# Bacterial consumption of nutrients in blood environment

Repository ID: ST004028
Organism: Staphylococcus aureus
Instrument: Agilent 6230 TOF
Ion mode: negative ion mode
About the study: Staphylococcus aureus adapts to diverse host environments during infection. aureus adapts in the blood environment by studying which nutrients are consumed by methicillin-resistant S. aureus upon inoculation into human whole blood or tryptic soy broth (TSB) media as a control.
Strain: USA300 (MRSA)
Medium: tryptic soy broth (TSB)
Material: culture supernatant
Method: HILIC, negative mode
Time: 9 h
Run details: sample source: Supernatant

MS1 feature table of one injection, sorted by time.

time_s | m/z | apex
184 | 540.153 | 1.2e4
184 | 412.028 | 8.8e3
184 | 424.134 | 6.7e3
184 | 346.064 | 5.4e3
184 | 223.042 | 5.4e3
185 | 518.199 | 1.2e4
185 | 681.934 | 1.2e4
185 | 434.143 | 1.2e4
185 | 328.185 | 9.7e3
186 | 401.999 | 1.2e4
186 | 350.039 | 6.3e3
186 | 565.222 | 5.7e3
186 | 641.916 | 5.5e3
187 | 699.187 | 4.5e4
187 | 466.229 | 1.4e4
187 | 358.167 | 1.4e4
187 | 521.956 | 9.8e3
187 | 603.246 | 9.4e3
187 | 703.916 | 9.3e3
187 | 801.894 | 7.5e3
187 | 211.029 | 7.5e3
187 | 403.142 | 7.1e3
187 | 84.976 | 7.0e3
187 | 520.193 | 5.9e3
187 | 499.976 | 5.8e3
187 | 492.190 | 5.4e3
188 | 264.065 | 8.3e3
188 | 290.087 | 7.0e3
188 | 653.317 | 6.2e3
188 | 588.251 | 6.1e3
188 | 639.303 | 5.9e3
188 | 823.874 | 5.2e3
189 | 141.923 | 1.3e4
189 | 828.230 | 8.4e3
189 | 454.131 | 5.6e3
189 | 909.468 | 5.2e3
190 | 350.097 | 2.1e4
190 | 386.081 | 1.9e4
190 | 275.065 | 9.9e3
190 | 154.962 | 9.0e3
190 | 388.081 | 8.7e3
190 | 274.886 | 7.6e3
190 | 906.458 | 7.3e3
191 | 439.095 | 1.6e4
191 | 567.191 | 1.0e4
191 | 315.046 | 7.4e3
191 | 502.177 | 6.6e3
191 | 248.039 | 5.6e3
192 | 327.129 | 3.1e4
192 | 478.169 | 1.9e4
192 | 303.085 | 1.5e4
192 | 313.113 | 1.1e4
192 | 512.108 | 9.2e3
192 | 488.180 | 7.7e3
192 | 452.143 | 5.4e3
193 | 409.114 | 2.2e4
193 | 195.049 | 1.8e4
193 | 366.106 | 1.5e4
193 | 458.161 | 1.1e4
193 | 263.076 | 1.0e4
193 | 333.096 | 1.0e4
193 | 397.101 | 8.6e3
193 | 380.110 | 8.1e3
193 | 451.133 | 7.2e3
193 | 178.026 | 6.8e3
193 | 223.045 | 6.1e3
193 | 197.807 | 5.7e3
193 | 470.196 | 5.5e3
194 | 256.061 | 9.2e3
194 | 513.211 | 7.4e3
194 | 231.046 | 6.4e3
194 | 243.055 | 5.5e3
194 | 507.172 | 5.3e3
195 | 849.339 | 1.6e4
195 | 229.043 | 1.5e4
195 | 225.059 | 1.3e4
195 | 512.200 | 1.2e4
195 | 388.179 | 7.8e3
195 | 428.155 | 7.4e3
195 | 510.172 | 7.4e3
195 | 240.989 | 6.0e3
195 | 374.132 | 5.4e3
196 | 226.038 | 3.9e4
196 | 364.111 | 3.5e4
196 | 751.362 | 3.2e4
196 | 389.123 | 3.2e4
196 | 242.051 | 1.8e4
196 | 390.128 | 1.8e4
196 | 287.122 | 1.8e4
196 | 505.182 | 1.3e4
196 | 124.954 | 1.3e4
196 | 1060.567 | 1.3e4
196 | 165.025 | 1.3e4
196 | 456.173 | 1.1e4
196 | 480.161 | 9.4e3
196 | 427.089 | 8.9e3
196 | 279.080 | 7.4e3
196 | 273.052 | 7.0e3
196 | 506.175 | 6.6e3
196 | 969.295 | 6.6e3
196 | 871.322 | 6.2e3
196 | 514.803 | 5.5e3
197 | 301.139 | 1.2e4
197 | 448.160 | 1.1e4
197 | 235.040 | 8.3e3
197 | 451.138 | 6.3e3
197 | 599.235 | 6.0e3
197 | 337.074 | 5.6e3
197 | 398.148 | 5.6e3
197 | 443.176 | 5.3e3
198 | 391.126 | 1.5e4
198 | 584.165 | 1.2e4
198 | 247.056 | 1.1e4
198 | 559.132 | 7.8e3
198 | 248.041 | 7.0e3
198 | 303.146 | 6.4e3
198 | 593.164 | 5.8e3
198 | 489.187 | 5.4e3
199 | 420.159 | 1.9e4
199 | 373.131 | 1.6e4
199 | 417.079 | 1.1e4
199 | 367.094 | 1.1e4
199 | 164.956 | 1.1e4
199 | 273.137 | 1.1e4
199 | 416.142 | 9.4e3
199 | 353.143 | 9.0e3
199 | 450.149 | 8.4e3
199 | 455.112 | 7.9e3
199 | 354.124 | 7.7e3
199 | 394.844 | 7.3e3
199 | 324.102 | 7.2e3
199 | 387.115 | 7.0e3
199 | 523.242 | 6.8e3
200 | 355.069 | 2.0e4
200 | 421.154 | 8.5e3
200 | 220.052 | 7.5e3
200 | 496.085 | 7.5e3
200 | 484.138 | 7.2e3
200 | 257.085 | 5.9e3
200 | 423.145 | 5.8e3
201 | 371.075 | 2.9e4
201 | 341.108 | 2.2e4
201 | 422.161 | 8.4e3
201 | 488.195 | 8.2e3
201 | 397.096 | 6.6e3
201 | 453.162 | 6.3e3
201 | 581.238 | 5.4e3
202 | 289.071 | 2.3e4
202 | 394.067 | 2.2e4
202 | 442.162 | 1.9e4
202 | 303.090 | 1.7e4
202 | 140.931 | 1.3e4
202 | 441.110 | 1.2e4
202 | 383.115 | 1.2e4
202 | 495.186 | 1.2e4
202 | 458.169 | 9.2e3
202 | 300.036 | 7.9e3
202 | 832.457 | 6.5e3
202 | 638.311 | 6.3e3
203 | 360.122 | 9.2e3
203 | 730.254 | 9.2e3
203 | 623.197 | 7.1e3
203 | 652.307 | 6.8e3
204 | 179.054 | 2.6e4
204 | 329.129 | 1.6e4
204 | 396.160 | 1.2e4
205 | 486.183 | 4.6e4
205 | 404.168 | 4.1e4
205 | 266.073 | 2.4e4
205 | 395.112 | 2.2e4
205 | 291.088 | 2.1e4
205 | 327.123 | 1.6e4
205 | 316.092 | 6.7e3
205 | 274.111 | 6.6e3
205 | 431.181 | 5.8e3
206 | 153.867 | 2.7e4
206 | 406.173 | 1.8e4
206 | 378.184 | 1.1e4
206 | 300.033 | 9.9e3
206 | 533.167 | 9.3e3
206 | 303.149 | 6.8e3
206 | 443.163 | 6.3e3
206 | 423.153 | 5.8e3
206 | 324.094 | 5.6e3
207 | 351.088 | 3.6e4
207 | 573.251 | 2.0e4
207 | 376.115 | 8.1e3
207 | 285.142 | 6.8e3
208 | 393.118 | 4.7e4
208 | 154.927 | 2.1e4
208 | 155.864 | 1.8e4
208 | 375.065 | 1.7e4
208 | 339.084 | 1.6e4
208 | 519.198 | 1.2e4
208 | 196.031 | 1.1e4
208 | 413.167 | 1.1e4
208 | 614.277 | 9.3e3
208 | 315.108 | 8.9e3
208 | 313.111 | 8.8e3
208 | 617.243 | 8.0e3
208 | 391.210 | 6.9e3
208 | 407.159 | 6.2e3
208 | 453.183 | 5.9e3
208 | 557.245 | 5.6e3
208 | 323.105 | 5.3e3
208 | 459.187 | 5.3e3
209 | 319.081 | 2.4e4
209 | 357.127 | 1.4e4
209 | 432.018 | 1.1e4
209 | 247.060 | 9.9e3
209 | 482.200 | 9.9e3
210 | 531.163 | 2.2e4
210 | 370.020 | 1.3e4
210 | 417.085 | 9.7e3
210 | 472.171 | 8.5e3
210 | 987.337 | 8.4e3
210 | 574.253 | 7.0e3
210 | 279.093 | 6.7e3
210 | 551.978 | 5.8e3
210 | 409.182 | 5.6e3
210 | 347.106 | 5.5e3
211 | 312.059 | 4.6e4
211 | 369.140 | 3.2e4
211 | 234.988 | 2.6e4
211 | 214.082 | 2.5e4
211 | 260.088 | 2.1e4
211 | 452.181 | 1.1e4
211 | 394.150 | 1.1e4
211 | 339.122 | 1.1e4
211 | 327.118 | 1.1e4
211 | 318.107 | 1.0e4
211 | 436.133 | 9.5e3
211 | 489.977 | 7.4e3
211 | 416.151 | 6.1e3
211 | 427.977 | 5.5e3
212 | 328.075 | 2.0e4
212 | 537.265 | 1.6e4
212 | 367.087 | 1.3e4
212 | 315.116 | 1.0e4
212 | 318.050 | 7.7e3
212 | 444.240 | 7.2e3
212 | 324.088 | 6.5e3
212 | 651.292 | 5.8e3
212 | 696.317 | 5.3e3
213 | 499.191 | 1.0e4
213 | 275.065 | 9.9e3
213 | 816.342 | 9.1e3
213 | 346.100 | 7.9e3
213 | 332.844 | 6.6e3
213 | 204.972 | 5.5e3
214 | 335.078 | 2.0e4
214 | 308.020 | 1.2e4
214 | 388.196 | 1.2e4
214 | 331.148 | 1.0e4
214 | 483.215 | 9.3e3
214 | 417.078 | 8.5e3
214 | 299.096 | 8.3e3
214 | 310.017 | 8.3e3
214 | 156.924 | 7.5e3
214 | 521.202 | 7.5e3
214 | 433.159 | 7.1e3
214 | 474.192 | 5.8e3
214 | 360.118 | 5.7e3
214 | 368.121 | 5.6e3
214 | 504.184 | 5.5e3
214 | 463.232 | 5.5e3
214 | 302.067 | 5.2e3
215 | 391.193 | 1.0e4
215 | 182.030 | 9.0e3
215 | 311.089 | 7.1e3
215 | 305.074 | 6.9e3
216 | 434.149 | 1.1e4
216 | 482.192 | 1.1e4
216 | 433.166 | 5.8e3
216 | 473.228 | 5.5e3
217 | 290.074 | 4.4e4
217 | 815.339 | 1.7e4
217 | 419.137 | 1.6e4
217 | 262.059 | 1.2e4
217 | 352.166 | 1.2e4
217 | 375.187 | 1.1e4
217 | 461.210 | 1.0e4
217 | 465.186 | 8.8e3
217 | 283.081 | 7.2e3
217 | 456.248 | 6.3e3
218 | 343.130 | 3.0e4
218 | 382.108 | 1.6e4
218 | 328.189 | 1.5e4
218 | 138.889 | 8.9e3
218 | 361.148 | 8.1e3
218 | 324.097 | 5.9e3
218 | 107.990 | 5.6e3
219 | 351.175 | 1.1e4
219 | 217.037 | 6.4e3
219 | 503.203 | 6.3e3
220 | 823.554 | 2.5e4
220 | 406.119 | 1.8e4
220 | 349.166 | 1.6e4
220 | 397.172 | 8.3e3
220 | 521.214 | 8.1e3
220 | 436.229 | 6.7e3
220 | 339.195 | 5.5e3
220 | 356.151 | 5.4e3
221 | 1037.987 | 8.1e3
221 | 475.233 | 6.4e3
222 | 273.139 | 1.5e4
222 | 312.189 | 1.2e4
222 | 335.149 | 5.6e3
223 | 309.088 | 4.2e4
223 | 612.263 | 3.7e4
223 | 455.247 | 2.0e4
223 | 529.239 | 1.2e4
223 | 513.239 | 1.1e4
223 | 367.185 | 9.2e3
223 | 337.135 | 9.0e3
223 | 383.145 | 8.1e3
223 | 269.128 | 7.8e3
223 | 485.222 | 7.8e3
223 | 401.152 | 6.4e3
223 | 371.138 | 6.0e3
223 | 888.268 | 5.8e3
223 | 601.243 | 5.5e3
223 | 458.182 | 5.4e3
224 | 400.908 | 5.5e3
225 | 470.196 | 1.3e4
225 | 454.185 | 7.8e3
225 | 359.102 | 5.3e3
226 | 533.214 | 2.1e4
226 | 311.078 | 1.8e4
226 | 763.168 | 9.2e3
226 | 271.126 | 8.6e3
226 | 442.178 | 8.0e3
226 | 488.216 | 6.7e3
226 | 360.113 | 6.4e3
226 | 623.203 | 5.6e3
226 | 389.202 | 5.3e3
226 | 626.547 | 5.3e3
227 | 415.216 | 3.0e4
227 | 424.183 | 2.3e4
227 | 303.143 | 8.4e3
227 | 498.313 | 5.5e3
228 | 581.210 | 4.1e4
228 | 621.228 | 3.7e4
228 | 643.210 | 2.4e4
228 | 817.445 | 2.3e4
228 | 741.187 | 9.1e3
228 | 378.918 | 7.6e3
228 | 456.215 | 7.0e3
228 | 626.267 | 7.0e3
228 | 853.422 | 5.7e3
229 | 342.165 | 4.3e4
229 | 273.136 | 1.4e4
229 | 701.167 | 1.3e4
229 | 421.135 | 1.1e4
229 | 421.186 | 9.0e3
229 | 409.180 | 8.8e3
229 | 497.228 | 8.5e3
229 | 473.245 | 8.2e3
229 | 759.126 | 7.1e3
229 | 584.224 | 6.9e3
229 | 363.124 | 6.6e3
229 | 189.033 | 6.5e3
229 | 626.275 | 6.3e3
229 | 703.167 | 6.2e3
229 | 599.258 | 5.6e3
229 | 138.016 | 5.4e3
229 | 644.282 | 5.3e3
229 | 985.445 | 5.3e3
229 | 1069.493 | 5.3e3
230 | 339.123 | 1.2e4
230 | 821.124 | 6.5e3
230 | 641.167 | 6.4e3
231 | 269.038 | 1.6e4
231 | 432.176 | 9.8e3
231 | 639.171 | 9.3e3
231 | 452.142 | 8.0e3
231 | 375.098 | 7.3e3
231 | 472.242 | 6.8e3
231 | 627.555 | 5.7e3
231 | 491.239 | 5.3e3
232 | 325.115 | 2.2e4
232 | 583.209 | 2.1e4
232 | 388.200 | 1.8e4
232 | 723.366 | 1.4e4
232 | 392.181 | 1.3e4
232 | 298.073 | 1.3e4
232 | 652.295 | 1.2e4
232 | 321.087 | 1.1e4
232 | 430.176 | 9.1e3
232 | 399.162 | 5.3e3
233 | 293.108 | 3.2e4
233 | 591.240 | 1.6e4
233 | 239.057 | 1.4e4
233 | 582.216 | 1.3e4
233 | 225.010 | 1.3e4
233 | 405.115 | 9.8e3
233 | 466.153 | 9.5e3
233 | 407.167 | 8.5e3
233 | 535.219 | 8.3e3
233 | 649.199 | 7.2e3
